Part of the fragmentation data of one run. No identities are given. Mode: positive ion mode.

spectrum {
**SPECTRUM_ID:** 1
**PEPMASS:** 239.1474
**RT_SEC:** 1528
55.9333 : 90
56.9660 : 387
65.0401 : 97
79.0607 : 134
84.9634 : 139
93.0666 : 174
102.1320 : 91
105.0290 : 93
110.9816 : 95
123.0878 : 100
135.8969 : 141
139.8849 : 107
152.9052 : 186
156.8891 : 1000
169.9045 : 79
175.0317 : 120
192.0658 : 84
197.9077 : 127
}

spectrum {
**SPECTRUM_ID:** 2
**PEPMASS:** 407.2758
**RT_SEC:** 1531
280.2356 : 126
347.2508 : 1000
362.2290 : 287
}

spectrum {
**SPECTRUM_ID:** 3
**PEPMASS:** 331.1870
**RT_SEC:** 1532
69.0419 : 21
80.9739 : 113
98.9848 : 1000
156.8878 : 126
176.9892 : 134
209.0390 : 109
313.0292 : 268
331.1824 : 620
}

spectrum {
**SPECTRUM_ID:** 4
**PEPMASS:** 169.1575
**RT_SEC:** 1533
55.9392 : 240
56.9672 : 194
70.0659 : 54
72.0879 : 109
74.9331 : 56
115.0559 : 1000
}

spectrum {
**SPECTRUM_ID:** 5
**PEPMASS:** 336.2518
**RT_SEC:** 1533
91.0554 : 89
117.0733 : 45
128.0612 : 70
130.0807 : 47
143.0845 : 198
170.0938 : 88
171.0848 : 95
171.1017 : 142
172.0917 : 149
262.1587 : 151
290.1558 : 1000
318.2202 : 55
318.2404 : 55
}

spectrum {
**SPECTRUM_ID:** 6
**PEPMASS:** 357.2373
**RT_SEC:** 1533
69.0760 : 263
85.0634 : 97
86.0979 : 1000
93.0720 : 51
115.0406 : 283
132.0976 : 395
132.1088 : 303
198.1500 : 744
321.1700 : 95
}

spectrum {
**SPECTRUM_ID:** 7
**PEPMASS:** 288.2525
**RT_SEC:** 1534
81.0678 : 48
86.0547 : 298
110.9750 : 226
116.0608 : 173
116.0699 : 346
140.9812 : 191
140.9887 : 191
210.2088 : 311
288.2562 : 1000
}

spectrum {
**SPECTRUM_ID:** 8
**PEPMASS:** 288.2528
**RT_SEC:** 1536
72.9380 : 72
84.0840 : 77
84.9565 : 389
86.0608 : 391
102.0529 : 511
116.0663 : 1000
172.8650 : 111
210.2209 : 489
}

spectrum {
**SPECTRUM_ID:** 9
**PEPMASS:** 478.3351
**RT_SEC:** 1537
60.0451 : 16
60.0479 : 37
95.0538 : 10
204.0757 : 44
224.1011 : 31
280.2589 : 176
298.2764 : 137
316.2738 : 226
316.2894 : 436
442.2990 : 43
478.3354 : 1000
}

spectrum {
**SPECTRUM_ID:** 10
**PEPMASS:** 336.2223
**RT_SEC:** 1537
91.0583 : 28
117.0731 : 21
143.0919 : 58
170.0916 : 102
171.1061 : 115
172.0792 : 38
262.1593 : 47
290.1524 : 1000
336.2273 : 266
}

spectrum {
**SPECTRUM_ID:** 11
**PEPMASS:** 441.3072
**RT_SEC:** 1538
149.0899 : 281
159.1113 : 290
164.0760 : 197
178.0787 : 307
178.0872 : 410
247.2057 : 483
250.1177 : 121
346.2690 : 929
346.2852 : 1000
367.1944 : 588
}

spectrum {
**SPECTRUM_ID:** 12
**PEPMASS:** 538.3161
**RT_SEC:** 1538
147.0702 : 78
265.0217 : 35
282.0491 : 36
283.0461 : 668
327.9710 : 39
328.9468 : 78
350.2046 : 282
520.2794 : 49
520.3009 : 197
520.3167 : 123
538.3200 : 1000
}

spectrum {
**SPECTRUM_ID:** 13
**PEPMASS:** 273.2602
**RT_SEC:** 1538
70.9576 : 78
86.0567 : 43
140.9175 : 138
201.0440 : 131
255.2545 : 1000
}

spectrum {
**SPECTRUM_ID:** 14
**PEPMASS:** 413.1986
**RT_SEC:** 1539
171.0050 : 166
244.8121 : 149
265.0496 : 52
267.0712 : 80
295.0958 : 385
301.1422 : 386
317.1804 : 113
349.1597 : 237
353.1954 : 1000
355.2194 : 239
367.1551 : 122
367.1698 : 566
}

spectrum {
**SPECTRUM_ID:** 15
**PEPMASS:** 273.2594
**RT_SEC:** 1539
57.0743 : 81
67.0547 : 88
100.0752 : 71
140.9184 : 42
255.2426 : 1000
255.2576 : 789
}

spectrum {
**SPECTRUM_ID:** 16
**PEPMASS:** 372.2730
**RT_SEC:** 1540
73.0487 : 327
74.0493 : 82
98.9832 : 70
133.0142 : 86
178.9664 : 64
206.0182 : 68
223.9340 : 71
248.9832 : 90
250.9629 : 198
251.9636 : 294
251.9791 : 98
266.0166 : 225
267.0001 : 441
267.9959 : 1000
269.9843 : 78
282.0519 : 316
355.0953 : 85
356.0664 : 603
}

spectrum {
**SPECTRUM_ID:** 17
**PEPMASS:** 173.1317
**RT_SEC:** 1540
55.9366 : 478
62.9818 : 307
62.9876 : 230
70.0511 : 65
70.0570 : 32
72.9393 : 99
76.0242 : 101
88.0135 : 200
90.8989 : 1000
90.9065 : 706
90.9752 : 332
103.0322 : 196
127.0547 : 87
128.0618 : 482
131.9253 : 267
131.9367 : 89
143.0848 : 602
158.1134 : 292
}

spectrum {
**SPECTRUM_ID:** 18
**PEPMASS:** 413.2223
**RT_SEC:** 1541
71.0890 : 449
223.1042 : 265
301.1423 : 924
335.1964 : 650
353.1835 : 1000
353.1981 : 500
}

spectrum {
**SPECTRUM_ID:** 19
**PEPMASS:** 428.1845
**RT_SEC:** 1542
72.9381 : 49
102.1275 : 88
115.9590 : 187
128.9604 : 197
166.0589 : 75
198.0338 : 326
224.0528 : 173
225.0118 : 260
268.0735 : 948
328.0962 : 420
368.1618 : 1000
}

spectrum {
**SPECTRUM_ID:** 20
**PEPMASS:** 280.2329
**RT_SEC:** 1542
65.0390 : 88
66.0439 : 30
77.0397 : 21
84.9598 : 34
93.0373 : 23
122.0291 : 47
149.0211 : 982
150.0260 : 1000
174.0576 : 64
201.0478 : 155
202.0549 : 190
}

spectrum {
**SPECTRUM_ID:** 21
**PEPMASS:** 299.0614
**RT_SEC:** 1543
91.0577 : 123
135.1141 : 224
209.0310 : 139
249.0001 : 101
250.9837 : 911
267.0116 : 289
267.0197 : 52
267.0374 : 105
283.0496 : 1000
}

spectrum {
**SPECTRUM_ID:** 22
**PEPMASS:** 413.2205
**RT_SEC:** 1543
227.0382 : 67
301.1346 : 154
335.1864 : 325
353.1869 : 917
353.2054 : 1000
}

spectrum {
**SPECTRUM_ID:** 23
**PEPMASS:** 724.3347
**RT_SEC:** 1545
69.0337 : 52
155.0657 : 897
155.0766 : 234
241.1033 : 584
259.1214 : 605
431.1898 : 260
621.2592 : 469
707.3182 : 1000
}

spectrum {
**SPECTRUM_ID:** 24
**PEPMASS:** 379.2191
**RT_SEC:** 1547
127.0062 : 162
204.9509 : 824
212.8505 : 420
232.0681 : 439
301.8696 : 1000
332.9820 : 788
}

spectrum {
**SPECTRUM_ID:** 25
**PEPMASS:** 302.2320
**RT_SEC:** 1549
71.9538 : 61
110.0575 : 47
127.0079 : 126
128.0087 : 56
128.0635 : 162
143.0899 : 128
160.9978 : 91
170.0987 : 93
170.8625 : 88
172.1174 : 59
173.0778 : 59
188.1058 : 220
200.1062 : 271
214.9041 : 52
217.0554 : 46
228.1646 : 88
256.1674 : 1000
286.0585 : 60
}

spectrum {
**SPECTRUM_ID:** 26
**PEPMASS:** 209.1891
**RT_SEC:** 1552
56.9720 : 161
70.0659 : 178
79.0501 : 189
81.0527 : 192
84.9566 : 327
91.0626 : 271
119.0737 : 232
127.0042 : 1000
132.9007 : 859
132.9063 : 245
149.9056 : 913
150.9128 : 174
152.0583 : 263
153.0781 : 263
165.0720 : 912
167.9173 : 276
167.9561 : 368
192.9863 : 740
}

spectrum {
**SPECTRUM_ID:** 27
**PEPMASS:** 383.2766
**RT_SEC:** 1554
131.0901 : 55
137.0586 : 131
145.1037 : 29
179.1114 : 250
201.0108 : 34
311.2102 : 43
329.2029 : 88
347.2212 : 225
365.0936 : 185
383.2779 : 1000
}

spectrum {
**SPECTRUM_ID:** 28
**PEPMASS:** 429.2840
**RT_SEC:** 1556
67.0593 : 40
81.0704 : 133
95.0835 : 293
175.1315 : 587
411.2775 : 1000
}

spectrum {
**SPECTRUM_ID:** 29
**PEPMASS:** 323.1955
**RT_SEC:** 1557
69.0747 : 313
79.0557 : 167
81.0729 : 254
83.0870 : 129
105.0673 : 193
107.0950 : 97
122.0947 : 208
132.0792 : 422
137.0979 : 330
150.0839 : 268
150.0941 : 498
161.0988 : 179
165.0826 : 423
177.1656 : 125
205.0183 : 202
221.1635 : 1000
305.1873 : 246
305.2304 : 164
}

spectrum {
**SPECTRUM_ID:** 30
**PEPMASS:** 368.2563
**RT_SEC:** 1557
149.0202 : 37
154.0645 : 171
181.0759 : 452
209.0713 : 1000
227.0697 : 68
237.0607 : 161
237.0712 : 526
279.0860 : 50
303.8881 : 52
322.1609 : 161
327.2201 : 81
}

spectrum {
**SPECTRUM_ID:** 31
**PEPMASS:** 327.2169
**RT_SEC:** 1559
77.0376 : 77
80.9755 : 124
98.9853 : 1000
152.0619 : 216
153.0649 : 108
168.0527 : 170
174.9878 : 107
174.9972 : 33
175.0140 : 33
212.8700 : 55
215.0226 : 174
263.1918 : 61
}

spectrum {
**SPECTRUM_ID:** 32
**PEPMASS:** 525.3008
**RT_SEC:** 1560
299.1088 : 7
363.2505 : 52
381.2549 : 49
463.2833 : 63
463.3164 : 67
507.2981 : 108
525.3036 : 1000
}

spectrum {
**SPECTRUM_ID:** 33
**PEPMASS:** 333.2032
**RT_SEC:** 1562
55.0576 : 25
56.9677 : 13
98.9836 : 153
139.0349 : 61
251.1847 : 109
273.8651 : 198
333.2037 : 1000
}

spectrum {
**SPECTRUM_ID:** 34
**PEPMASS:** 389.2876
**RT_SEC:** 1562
73.0489 : 183
74.0507 : 80
129.0518 : 96
191.9980 : 52
207.0325 : 91
223.0613 : 69
248.9889 : 106
249.9942 : 133
250.9658 : 247
251.9671 : 187
266.9957 : 206
267.0177 : 82
267.9989 : 764
281.0529 : 155
282.0518 : 99
301.1465 : 58
356.0752 : 1000
372.1068 : 146
}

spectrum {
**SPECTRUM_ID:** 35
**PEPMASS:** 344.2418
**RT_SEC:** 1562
73.0339 : 212
83.0545 : 136
98.9836 : 920
101.0211 : 150
125.0929 : 222
152.0624 : 245
168.0587 : 129
171.1014 : 431
174.9820 : 131
181.1056 : 267
215.0217 : 800
228.0973 : 225
245.1916 : 233
291.1853 : 300
291.2007 : 338
309.1978 : 785
327.0639 : 139
327.0806 : 1000
}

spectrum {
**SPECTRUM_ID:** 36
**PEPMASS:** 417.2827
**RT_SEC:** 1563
74.0985 : 94
127.0061 : 370
197.0457 : 308
279.2237 : 549
279.2403 : 567
297.2307 : 755
313.0999 : 581
385.0861 : 1000
}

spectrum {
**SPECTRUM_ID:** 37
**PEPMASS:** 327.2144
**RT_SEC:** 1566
77.0415 : 53
80.9761 : 110
97.1092 : 23
98.9846 : 1000
151.0522 : 55
152.0637 : 201
153.0659 : 52
168.0508 : 32
168.0635 : 47
174.9926 : 154
184.8667 : 50
187.0352 : 27
215.0281 : 128
228.0903 : 93
233.0353 : 35
251.0048 : 44
251.0464 : 52
309.2032 : 46
}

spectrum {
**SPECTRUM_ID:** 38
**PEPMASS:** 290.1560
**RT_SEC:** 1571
115.0516 : 99
117.0716 : 43
129.0733 : 45
170.0930 : 77
178.0562 : 26
184.1161 : 161
202.0777 : 56
228.0799 : 60
232.1055 : 90
242.2378 : 123
242.2490 : 446
243.0983 : 396
244.1198 : 250
256.1046 : 126
272.1334 : 375
272.1480 : 1000
}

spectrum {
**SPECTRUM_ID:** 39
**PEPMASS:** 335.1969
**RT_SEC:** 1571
68.0574 : 78
80.0524 : 305
143.8763 : 114
146.0956 : 114
149.0210 : 1000
164.1013 : 303
164.1064 : 628
}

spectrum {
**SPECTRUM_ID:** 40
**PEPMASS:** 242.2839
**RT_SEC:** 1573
55.9392 : 66
56.9450 : 272
57.0712 : 185
71.0861 : 422
71.0914 : 74
72.9389 : 233
84.0866 : 81
97.9658 : 687
98.9802 : 45
113.9607 : 291
122.9696 : 228
130.1619 : 33
141.9547 : 35
141.9624 : 143
172.8573 : 176
195.8777 : 123
200.8557 : 83
242.2811 : 1000
}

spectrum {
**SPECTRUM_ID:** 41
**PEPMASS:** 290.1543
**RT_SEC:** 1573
57.0375 : 26
145.8620 : 82
150.0962 : 62
165.0672 : 65
170.0902 : 111
201.0708 : 72
230.8880 : 77
242.2483 : 632
243.0947 : 26
243.1112 : 106
256.1026 : 190
272.1353 : 1000
290.1508 : 615
}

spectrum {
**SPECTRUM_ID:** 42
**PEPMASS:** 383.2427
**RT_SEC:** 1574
137.0929 : 130
151.1032 : 409
171.1112 : 194
177.0922 : 246
177.1190 : 197
181.1245 : 249
185.1226 : 151
193.1280 : 154
196.1307 : 467
221.1105 : 248
261.7851 : 180
311.1961 : 131
311.2141 : 196
329.1923 : 134
329.2173 : 470
342.0921 : 205
347.2115 : 1000
365.2333 : 141
}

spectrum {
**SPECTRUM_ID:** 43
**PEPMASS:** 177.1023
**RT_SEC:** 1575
55.9344 : 125
55.9399 : 251
56.9454 : 152
56.9655 : 51
71.9291 : 57
72.9388 : 1000
94.8963 : 261
149.0239 : 246
177.1017 : 357
}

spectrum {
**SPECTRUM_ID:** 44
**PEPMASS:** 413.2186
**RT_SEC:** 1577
97.9659 : 37
263.0381 : 92
301.1206 : 33
301.1393 : 133
335.1835 : 311
335.2103 : 104
351.1809 : 106
353.2058 : 1000
413.2194 : 119
}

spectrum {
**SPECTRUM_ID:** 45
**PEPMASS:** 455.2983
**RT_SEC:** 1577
297.1420 : 110
335.1767 : 39
365.2459 : 122
455.2934 : 1000
455.3048 : 351
}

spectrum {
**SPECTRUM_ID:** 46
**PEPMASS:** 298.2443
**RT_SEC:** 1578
73.0478 : 74
74.0493 : 50
177.9880 : 58
192.0002 : 40
204.0052 : 41
205.0173 : 208
207.0362 : 188
208.0229 : 293
249.9832 : 827
249.9987 : 138
266.0036 : 47
266.0239 : 332
282.0497 : 1000
}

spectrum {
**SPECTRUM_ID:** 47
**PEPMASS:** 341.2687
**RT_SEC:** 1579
91.0522 : 252
152.0588 : 937
165.0766 : 127
168.0547 : 257
182.0841 : 89
215.0207 : 291
229.0357 : 1000
265.0596 : 215
}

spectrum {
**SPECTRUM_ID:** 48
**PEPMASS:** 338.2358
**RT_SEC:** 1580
171.1402 : 42
281.0395 : 214
293.1118 : 219
338.2374 : 1000
}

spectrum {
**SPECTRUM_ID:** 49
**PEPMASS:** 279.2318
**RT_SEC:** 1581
65.0406 : 42
93.0338 : 40
121.0286 : 85
149.0236 : 1000
173.0527 : 22
201.0455 : 152
}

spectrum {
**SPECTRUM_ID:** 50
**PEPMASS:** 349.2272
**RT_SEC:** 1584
56.9662 : 107
57.0744 : 64
91.0559 : 745
129.0658 : 193
131.0871 : 65
132.8974 : 196
174.0931 : 75
187.1129 : 77
200.1227 : 80
220.8671 : 126
226.1357 : 191
236.2101 : 87
258.1462 : 182
270.1935 : 1000
303.2112 : 148
314.1816 : 100
331.1454 : 484
332.1896 : 671
}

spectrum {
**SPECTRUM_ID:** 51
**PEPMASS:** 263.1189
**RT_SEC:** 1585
55.9335 : 111
72.9417 : 138
77.0428 : 190
105.0332 : 111
105.0695 : 83
110.9728 : 171
116.9610 : 88
172.8541 : 107
201.8894 : 154
203.9097 : 154
205.0665 : 116
218.0811 : 160
219.0879 : 580
220.0990 : 361
221.0653 : 161
234.0751 : 289
247.0894 : 786
248.0933 : 1000
}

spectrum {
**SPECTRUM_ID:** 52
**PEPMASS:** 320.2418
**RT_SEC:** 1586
81.0723 : 70
86.0626 : 54
95.0839 : 85
141.0985 : 92
169.0768 : 76
176.0994 : 155
185.1158 : 1000
192.8862 : 54
201.8924 : 28
237.8558 : 90
262.0495 : 126
274.2245 : 97
}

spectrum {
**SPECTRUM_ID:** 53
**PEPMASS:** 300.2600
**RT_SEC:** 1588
69.0735 : 29
93.0692 : 101
135.0870 : 162
156.8855 : 131
192.9949 : 146
194.8727 : 97
213.1089 : 306
223.1715 : 365
251.9703 : 443
251.9929 : 443
284.0562 : 1000
}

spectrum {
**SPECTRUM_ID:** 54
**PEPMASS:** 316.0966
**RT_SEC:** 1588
55.9340 : 199
56.9450 : 89
67.0547 : 48
74.9538 : 51
140.9962 : 141
170.9702 : 77
170.9859 : 310
172.9848 : 701
180.9719 : 80
185.0614 : 242
198.0308 : 1000
206.8167 : 85
214.0322 : 693
214.9091 : 87
245.2172 : 695
281.2143 : 397
283.0562 : 199
298.0844 : 102
}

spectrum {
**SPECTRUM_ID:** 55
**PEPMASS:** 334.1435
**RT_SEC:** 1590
115.0526 : 50
127.0011 : 53
127.0099 : 54
140.9183 : 42
144.0842 : 42
159.0748 : 59
167.0751 : 90
186.0938 : 48
199.1693 : 33
215.0819 : 34
228.1077 : 88
244.1080 : 55
255.1299 : 168
273.1140 : 212
288.1370 : 1000
334.1454 : 107
}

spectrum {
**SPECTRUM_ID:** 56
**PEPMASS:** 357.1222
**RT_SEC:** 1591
55.9367 : 61
57.0750 : 62
81.0723 : 49
87.0506 : 179
100.9312 : 55
115.0392 : 235
129.0018 : 202
133.0502 : 95
142.9814 : 98
172.9901 : 216
198.0289 : 1000
203.0027 : 390
214.0281 : 240
216.9509 : 161
229.0461 : 124
260.0508 : 44
273.0320 : 407
273.0530 : 226
}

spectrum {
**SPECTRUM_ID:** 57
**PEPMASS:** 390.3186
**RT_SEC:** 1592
73.0431 : 75
110.0730 : 123
148.0709 : 72
161.1366 : 37
163.1078 : 113
252.9572 : 327
266.9981 : 336
268.9856 : 96
269.0046 : 386
357.0598 : 1000
}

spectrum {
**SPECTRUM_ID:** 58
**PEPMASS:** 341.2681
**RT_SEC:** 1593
65.0401 : 82
91.0523 : 772
152.0600 : 811
153.0692 : 63
165.0695 : 1000
215.0312 : 223
265.0605 : 777
}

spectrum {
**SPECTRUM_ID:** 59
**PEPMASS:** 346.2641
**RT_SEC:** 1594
55.0545 : 73
69.0712 : 41
84.9605 : 91
98.9832 : 1000
127.0078 : 166
156.8869 : 185
175.0005 : 455
188.8581 : 135
291.1068 : 251
}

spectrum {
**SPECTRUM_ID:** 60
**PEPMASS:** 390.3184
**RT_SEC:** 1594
73.0480 : 230
133.0103 : 265
224.9182 : 323
250.9612 : 104
252.9684 : 267
266.9854 : 161
267.0070 : 642
268.9951 : 555
269.0067 : 353
270.9884 : 108
277.2245 : 274
277.2327 : 164
283.0362 : 166
295.2273 : 226
302.1320 : 229
355.2513 : 310
357.0598 : 643
357.0743 : 1000
}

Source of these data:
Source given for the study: vinegar
Mass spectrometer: Agilent 5977B,  TripleTOF5600
Run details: material: commercial vinegar
Title: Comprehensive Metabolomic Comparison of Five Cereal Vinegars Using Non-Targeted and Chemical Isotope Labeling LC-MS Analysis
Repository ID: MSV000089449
